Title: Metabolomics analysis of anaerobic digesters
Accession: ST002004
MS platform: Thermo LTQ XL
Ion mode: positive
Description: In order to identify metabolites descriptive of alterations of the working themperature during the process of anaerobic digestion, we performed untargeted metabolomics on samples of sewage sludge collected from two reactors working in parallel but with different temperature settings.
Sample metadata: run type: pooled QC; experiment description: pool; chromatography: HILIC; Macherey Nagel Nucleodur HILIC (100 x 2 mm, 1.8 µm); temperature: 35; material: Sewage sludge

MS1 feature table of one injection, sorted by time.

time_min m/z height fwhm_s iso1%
1.88 709.073 9.7e4 64 -
1.88 717.061 9.4e4 64 -
1.89 547.403 8.7e3 9 -
1.92 124.086 1.5e4 24 -
1.92 194.070 8.0e3 5 -
1.94 83.060 2.4e4 22 -
1.94 259.115 9.7e3 21 -
1.94 397.294 9.1e3 5 -
1.95 289.041 1.2e4 15 -
1.95 274.267 9.4e3 16 -
1.95 496.420 8.9e3 44 -
1.95 285.032 8.8e3 14 -
1.97 276.280 9.6e3 9 -
1.97 512.415 8.0e3 52 -
1.98 60.044 2.0e5 7 -
1.98 74.096 3.9e4 55 -
1.98 88.063 1.0e4 10 -
2.00 59.060 3.2e5 15 -
2.00 219.122 3.4e4 42 -
2.00 261.130 1.4e4 22 -
2.00 305.157 1.1e4 20 -
2.01 136.061 1.3e5 8 -
2.01 114.091 1.1e4 17 -
2.03 124.087 1.6e4 8 -
2.03 274.279 8.8e3 16 -
2.07 137.045 2.1e5 5 -
2.07 252.096 9.9e3 10 -
2.09 254.159 4.9e4 41 -
2.09 227.175 3.7e4 32 -
2.11 254.116 7.8e3 5 -
2.12 214.016 1.5e4 15 -
2.14 136.061 3.8e5 5 -
2.14 377.145 8.3e3 16 -
2.15 81.044 9.9e3 19 -
2.17 60.044 2.5e5 5 -
2.17 287.116 4.0e4 13 -
2.17 254.113 1.8e4 29 -
2.17 277.104 8.3e3 34 -
2.18 111.066 1.4e4 27 -
2.18 165.113 9.9e3 26 -
2.18 153.040 8.8e3 28 -
2.20 252.120 1.3e4 32 -
2.21 96.921 1.0e4 7 -
2.23 272.170 1.2e4 23 -
2.24 60.044 2.4e5 6 -
2.26 59.060 2.4e5 7 -
2.26 252.115 3.8e4 13 -
2.26 537.214 1.2e4 16 -
2.26 130.159 8.9e3 6 -
2.26 251.993 8.7e3 31 -
2.26 380.337 8.5e3 7 -
2.27 268.110 1.1e4 12 -
2.29 59.060 2.7e5 9 -
2.29 300.201 1.1e5 61 -
2.29 96.921 1.1e4 12 -
2.29 252.088 8.0e3 16 -
2.30 252.115 4.9e4 16 -
2.30 252.102 3.0e4 32 -
2.32 164.110 1.3e5 13 10
2.32 253.106 4.7e4 29 -
2.32 252.225 8.9e3 34 -
2.33 304.300 1.0e4 9 -
2.35 145.097 7.0e4 28 10
2.35 287.116 5.0e4 15 -
2.35 283.175 3.8e4 60 -
2.35 128.070 1.7e4 30 -
2.35 424.363 8.1e3 25 -
2.35 356.352 7.8e3 16 -
2.36 268.096 1.9e4 13 -
2.36 301.205 1.5e4 35 -
2.36 274.281 8.7e3 15 -
2.36 136.059 8.3e3 15 -
2.40 252.051 8.2e3 26 -
2.41 252.104 5.4e4 18 -
2.41 252.125 9.4e3 35 -
2.41 547.402 7.7e3 31 -
2.44 252.094 1.4e4 13 -
2.44 274.278 1.3e4 15 -
2.46 252.121 1.9e4 13 -
2.46 268.117 8.6e3 7 -
2.47 268.110 1.9e4 17 -
2.49 252.103 4.3e4 8 -
2.49 268.098 3.4e4 9 -
2.50 252.116 3.1e4 8 -
2.50 198.922 9.7e3 8 -
2.50 325.072 9.1e3 40 -
2.50 252.089 8.3e3 6 -
2.52 388.147 1.6e4 26 -
2.52 308.096 8.1e3 38 -
2.53 111.066 2.0e4 26 -
2.53 137.058 8.0e3 23 -
2.55 404.142 1.1e4 20 -
2.56 321.131 1.0e4 23 -
2.58 269.107 1.8e5 36 -
2.58 118.086 1.4e4 5 -
2.58 268.117 8.4e3 20 -
2.59 137.043 3.0e4 4 -
2.59 224.114 1.1e4 33 -
2.61 148.096 6.2e4 30 -
2.61 83.060 2.4e4 9 -
